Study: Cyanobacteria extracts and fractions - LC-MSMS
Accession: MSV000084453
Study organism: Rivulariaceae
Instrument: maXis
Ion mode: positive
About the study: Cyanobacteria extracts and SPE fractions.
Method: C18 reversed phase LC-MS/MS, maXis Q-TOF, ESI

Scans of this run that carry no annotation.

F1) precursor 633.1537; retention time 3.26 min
**major (30-100%)** 633.147
**minor (0-10%)** 388.836,530.837

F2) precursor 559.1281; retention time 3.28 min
**major (30-100%)** 559.133
**minor (0-10%)** 166.997,206.910,298.879,318.858,350.880

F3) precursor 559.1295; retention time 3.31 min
**major (30-100%)** 559.130
**minor (0-10%)** 250.926,292.874,298.884,369.003

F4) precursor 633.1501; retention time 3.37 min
**major (30-100%)** 633.153
**minor (0-10%)** 136.948,446.851

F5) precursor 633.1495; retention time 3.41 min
**major (30-100%)** 633.150
**minor (0-10%)** 261.901,346.870,355.737,446.036

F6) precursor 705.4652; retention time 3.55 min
**major (30-100%)** 705.464
**moderate (10-30%)** 644.010
**minor (0-10%)** 226.933,472.298,483.808,510.323,510.833,512.331,514.331,519.333,519.834,541.342,541.849,542.346,622.016,645.008,660.960,687.445,696.471,696.963,697.463,697.960

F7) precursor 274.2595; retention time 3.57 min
**major (30-100%)** 274.259
**moderate (10-30%)** 256.249
**minor (0-10%)** 70.026,84.925,88.043,102.059,106.058,136.947,158.905,170.938,172.929,176.913,188.949,192.889,210.911,212.217,230.230,257.249

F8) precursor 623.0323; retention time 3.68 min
**major (30-100%)** 540.004,623.032
**moderate (10-30%)** 331.943,393.963,413.970,415.966,455.983,475.990,477.985,558.016
**minor (0-10%)** 287.936,289.929,351.950,353.946,457.981,541.005

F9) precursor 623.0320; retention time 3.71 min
**major (30-100%)** 477.985,540.005,623.032
**moderate (10-30%)** 393.963,413.971,415.966,455.983,475.989,541.005,558.015
**minor (0-10%)** 287.935,289.930,291.927,329.947,331.942,351.950,457.980,478.983

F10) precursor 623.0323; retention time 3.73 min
**major (30-100%)** 477.985,540.004,623.032
**moderate (10-30%)** 393.962,413.971,415.966,455.983,475.989,541.007,558.016
**minor (0-10%)** 287.934,289.929,331.943,333.938,351.950,373.959,457.977

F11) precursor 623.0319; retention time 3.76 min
**major (30-100%)** 477.986,540.004,558.015,623.032
**moderate (10-30%)** 393.964,413.969,415.965,455.982,475.989,541.006
**minor (0-10%)** 289.930,291.927,331.943,333.939,351.949,353.946,457.981,478.985

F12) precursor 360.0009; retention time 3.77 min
**major (30-100%)** 237.111,315.161
**moderate (10-30%)** 238.113
**minor (0-10%)** 105.038,106.042,167.059,177.068,181.077,188.898,191.125,209.077,209.111,224.929,239.112,248.881,298.897,316.166

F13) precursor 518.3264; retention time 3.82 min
**major (30-100%)** 518.326
**moderate (10-30%)** 509.821
**minor (0-10%)** 206.906,220.916,235.129,251.083,312.158,322.206,331.210,332.213,335.206,364.911,452.287,459.294,465.319,482.308,491.317,491.812,500.316,500.819,509.324,510.317

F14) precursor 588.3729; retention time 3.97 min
**major (30-100%)** 104.075,588.373
**moderate (10-30%)** 132.076
**minor (0-10%)** 105.081,133.076,137.033,288.916,306.201,389.133,413.968,475.987,544.386,556.330,556.362,558.010

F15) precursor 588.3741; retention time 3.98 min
**major (30-100%)** 104.076,588.374
**moderate (10-30%)** 132.074
**minor (0-10%)** 105.081,558.020,586.050

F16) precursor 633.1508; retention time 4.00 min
**major (30-100%)** 633.151
**minor (0-10%)** 219.016,226.932,288.907,494.325,516.537,582.425

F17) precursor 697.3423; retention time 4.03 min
**major (30-100%)** 697.343
**moderate (10-30%)** 535.286
**minor (0-10%)** 228.039,259.062,277.121,347.083,357.149,358.151,365.093,421.124,533.280,536.291,694.835,695.328

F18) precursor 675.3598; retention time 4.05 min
**major (30-100%)** 147.089,149.107,161.108,175.124,241.180,259.192,333.233
**moderate (10-30%)** 105.039,109.071,121.072,145.073,149.071,159.090,163.036,163.125,171.095,173.109,242.186,260.194,277.199,351.241,352.247

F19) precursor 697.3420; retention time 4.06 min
**major (30-100%)** 697.340
**moderate (10-30%)** 535.290
**minor (0-10%)** 158.943,288.901,351.844,484.725,496.829,536.287,579.011,622.026,695.318

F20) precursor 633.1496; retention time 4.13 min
**major (30-100%)** 633.151
**moderate (10-30%)** 490.308,582.400
**minor (0-10%)** 228.948,375.214,375.728,464.840,472.293,600.413,618.427,622.026,626.934,631.163

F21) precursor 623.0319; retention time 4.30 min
**major (30-100%)** 477.985,540.004,558.015,623.032
**moderate (10-30%)** 331.944,393.964,413.969,415.965,455.982,475.990
**minor (0-10%)** 287.935,289.930,290.916,291.925,351.951,373.956,457.977,478.984,541.007,559.020

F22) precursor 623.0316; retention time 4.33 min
**major (30-100%)** 477.985,540.003,623.031
**moderate (10-30%)** 331.943,393.962,413.970,415.966,455.983,475.989,558.016
**minor (0-10%)** 269.923,289.930,351.949,457.980,478.982,541.007

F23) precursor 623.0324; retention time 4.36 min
**major (30-100%)** 477.985,540.004,623.032
**moderate (10-30%)** 393.963,413.970,415.967,455.983,475.990,558.014
**minor (0-10%)** 269.923,289.930,290.913,331.943,351.950,353.946,457.979,478.987,541.006

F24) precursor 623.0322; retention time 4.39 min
**major (30-100%)** 477.985,540.004,623.031
**moderate (10-30%)** 331.943,393.963,413.970,415.965,455.982,475.989,558.016
**minor (0-10%)** 269.922,289.930,291.927,351.950,353.945,373.955,457.978,541.005

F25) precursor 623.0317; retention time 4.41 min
**major (30-100%)** 477.985,540.004,623.031
**moderate (10-30%)** 393.963,413.969,415.966,455.981,475.988,558.015
**minor (0-10%)** 269.922,287.933,289.929,291.925,331.943,333.939,351.948,353.946,457.978,541.007

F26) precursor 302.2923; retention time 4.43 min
**major (30-100%)** 302.294
**moderate (10-30%)** 284.283
**minor (0-10%)** 84.926,88.042,102.060,106.054,107.056,130.974,159.093,180.961,258.263,285.287

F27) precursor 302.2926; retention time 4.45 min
**major (30-100%)** 302.294
**moderate (10-30%)** 106.056
**minor (0-10%)** 84.923,88.042,119.058,148.986,152.994,162.895,180.960,201.897,284.285

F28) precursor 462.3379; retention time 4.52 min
**major (30-100%)** 104.076,132.075,462.337
**moderate (10-30%)** 178.085
**minor (0-10%)** 72.992,105.084,130.958,133.079,207.013,223.045,224.050,225.023,250.925,252.129,274.901,284.999,299.049,313.195

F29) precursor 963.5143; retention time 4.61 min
**major (30-100%)** 963.516
**minor (0-10%)** 299.050,339.182,341.194,387.051,449.184,622.010,644.004,799.434,857.473,858.448,871.456,872.460,945.501,946.509

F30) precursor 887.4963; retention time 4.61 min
**major (30-100%)** 393.250,545.374,546.381,563.388,887.504
**moderate (10-30%)** 133.076,145.022,165.103,239.080,271.138,273.151,327.202,339.200,341.222,394.255,395.259,489.308,547.385,564.389,725.443
**minor (0-10%)** 157.075,285.149

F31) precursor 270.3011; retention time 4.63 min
**major (30-100%)** 270.301
**moderate (10-30%)** 186.200
**minor (0-10%)** 85.067,95.057,102.097,114.098,114.889,138.976,152.918,154.959,160.031,160.898,178.909,184.185,185.189,187.204,188.900,204.915,250.935

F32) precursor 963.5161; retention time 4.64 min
**major (30-100%)** 963.514
**moderate (10-30%)** 299.057,644.015
**minor (0-10%)** 326.951,339.188,340.183,341.198,355.063,357.196,358.203,360.016,622.027,945.528

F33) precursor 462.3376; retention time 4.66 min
**major (30-100%)** 104.076,462.338
**moderate (10-30%)** 132.074
**minor (0-10%)** 86.062,105.079,133.079

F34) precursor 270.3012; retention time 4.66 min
**major (30-100%)** 186.200,270.301
**minor (0-10%)** 85.068,102.096,130.981,136.952,154.962,184.186,187.205,188.895

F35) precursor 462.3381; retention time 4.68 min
**major (30-100%)** 104.076,132.075,462.338
**minor (0-10%)** 86.062,105.080,130.973,148.986,227.004,240.915,299.048,388.886

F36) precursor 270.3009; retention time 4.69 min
**major (30-100%)** 186.200,270.300
**minor (0-10%)** 102.096,114.100,114.888,132.898,178.910,184.184,185.187,187.203,194.927,226.239

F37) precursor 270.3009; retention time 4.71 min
**major (30-100%)** 186.200,270.301
**minor (0-10%)** 84.925,86.941,102.097,107.054,130.977,136.949,148.987,151.950,156.956,160.897,162.894,184.185,186.905,187.202,190.945,250.937,268.243

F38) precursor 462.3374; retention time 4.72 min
**major (30-100%)** 104.076,462.338
**moderate (10-30%)** 132.073,223.043
**minor (0-10%)** 105.080,225.026,256.893,274.146,281.040,299.050,306.881

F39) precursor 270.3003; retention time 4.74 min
**major (30-100%)** 186.200,270.301
**minor (0-10%)** 84.926,85.062,102.097,154.915,160.899,175.988,176.914,178.912,184.184,187.201,188.209,210.876,215.042,224.923

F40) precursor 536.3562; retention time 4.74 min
**major (30-100%)** 104.076,536.356
**moderate (10-30%)** 132.075
**minor (0-10%)** 72.990,86.061,94.039,105.078,133.078,225.024,262.908,274.909,284.991,299.045,355.059

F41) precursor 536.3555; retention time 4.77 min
**major (30-100%)** 104.076,132.075,536.354
**minor (0-10%)** 105.079,180.906,194.917,223.045,299.047,301.039,354.889,355.057,429.982

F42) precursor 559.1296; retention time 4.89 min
**major (30-100%)** 559.128
**minor (0-10%)** 201.143,297.440,298.882

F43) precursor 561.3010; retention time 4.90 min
**major (30-100%)** 561.302
**moderate (10-30%)** 559.130
**minor (0-10%)** 188.898,197.943,399.243

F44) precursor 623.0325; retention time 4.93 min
**major (30-100%)** 477.984,540.003,558.015,623.032
**moderate (10-30%)** 331.943,393.963,413.968,415.965,455.982,475.990
**minor (0-10%)** 269.923,289.929,329.947,351.951,353.945,395.960,457.979,478.982,541.005

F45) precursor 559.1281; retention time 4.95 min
**major (30-100%)** 104.075,132.074,559.129
**moderate (10-30%)** 178.083
**minor (0-10%)** 83.013,86.064,226.873,252.129,488.367

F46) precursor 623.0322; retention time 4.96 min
**major (30-100%)** 477.985,540.004,623.032
**moderate (10-30%)** 393.962,413.970,415.967,455.982,475.990,558.014
**minor (0-10%)** 125.963,287.935,289.929,290.916,331.943,351.949,373.957,395.959,457.981,541.008,559.018

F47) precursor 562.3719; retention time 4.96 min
**major (30-100%)** 104.076,562.372
**moderate (10-30%)** 132.074
**minor (0-10%)** 105.079,133.078,178.085,559.129,560.132

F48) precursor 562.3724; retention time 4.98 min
**major (30-100%)** 104.076,562.373
**moderate (10-30%)** 132.074,178.085
**minor (0-10%)** 86.062,105.080,133.078,234.121,559.132,560.130

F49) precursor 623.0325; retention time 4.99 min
**major (30-100%)** 477.986,540.004,623.032
**moderate (10-30%)** 393.963,413.970,415.965,455.983,475.989,558.016
**minor (0-10%)** 289.929,291.926,331.943,351.950,353.946,395.960,457.980,478.985,541.006

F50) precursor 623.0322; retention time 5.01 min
**major (30-100%)** 477.985,540.004,558.014,623.031
**moderate (10-30%)** 393.962,413.971,415.965,455.983,475.990
**minor (0-10%)** 269.922,289.930,290.914,291.925,331.942,333.940,351.950,353.945,373.955,457.976,541.007

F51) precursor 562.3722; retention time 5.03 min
**major (30-100%)** 104.076,562.373
**moderate (10-30%)** 132.073,178.085,559.132,560.133
**minor (0-10%)** 80.914,86.062,105.074,133.082,252.129,358.915,371.149,496.475

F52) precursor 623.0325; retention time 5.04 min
**major (30-100%)** 477.985,540.004,623.032
**moderate (10-30%)** 393.962,413.970,415.967,455.982,475.989,558.015
**minor (0-10%)** 289.932,290.914,331.943,351.952,353.946,373.957,457.977,478.982,541.007

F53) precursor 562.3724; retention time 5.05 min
**major (30-100%)** 104.076,562.372
**moderate (10-30%)** 132.075
**minor (0-10%)** 105.079,133.079,559.130,560.129

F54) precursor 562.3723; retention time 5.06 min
**major (30-100%)** 104.076,562.372
**moderate (10-30%)** 132.075
**minor (0-10%)** 86.063,105.079

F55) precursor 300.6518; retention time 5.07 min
**major (30-100%)** 186.200,298.334
**moderate (10-30%)** 104.076,132.076,234.113
**minor (0-10%)** 93.036,105.039,107.060,112.964,130.974,145.076,148.975,157.075,164.943,171.092,175.124,178.867,184.080,187.202,214.236,224.994,231.000

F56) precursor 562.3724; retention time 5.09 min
**major (30-100%)** 104.076,562.373
**moderate (10-30%)** 132.075
**minor (0-10%)** 86.062,105.079,133.078

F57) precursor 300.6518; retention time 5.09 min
**major (30-100%)** 186.201,298.333
**moderate (10-30%)** 84.927
**minor (0-10%)** 104.072,105.038,105.078,161.070,174.092,188.900,197.942,212.967,234.116,257.230

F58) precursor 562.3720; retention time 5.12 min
**major (30-100%)** 104.076,562.373
**moderate (10-30%)** 132.074
**minor (0-10%)** 86.063,105.080,133.075,559.129,560.133

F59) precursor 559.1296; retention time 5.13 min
**major (30-100%)** 104.076,559.131
**moderate (10-30%)** 132.074
**minor (0-10%)** 86.063,252.125,262.921,328.840,360.904,402.848

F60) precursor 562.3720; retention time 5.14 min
**major (30-100%)** 104.076,562.372
**moderate (10-30%)** 132.074,559.129
**minor (0-10%)** 105.076,158.938,188.899,220.917,560.132

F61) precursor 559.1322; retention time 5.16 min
**major (30-100%)** 104.076,132.075,559.126
**minor (0-10%)** 306.909,443.179

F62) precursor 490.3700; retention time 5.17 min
**major (30-100%)** 104.076,490.370
**moderate (10-30%)** 132.074,178.085
**minor (0-10%)** 86.063,105.079,133.078,252.129

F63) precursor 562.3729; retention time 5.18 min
**major (30-100%)** 104.076,559.132,560.128,562.370
**moderate (10-30%)** 132.076
**minor (0-10%)** 221.931,234.127,288.907,310.888,410.837,500.262
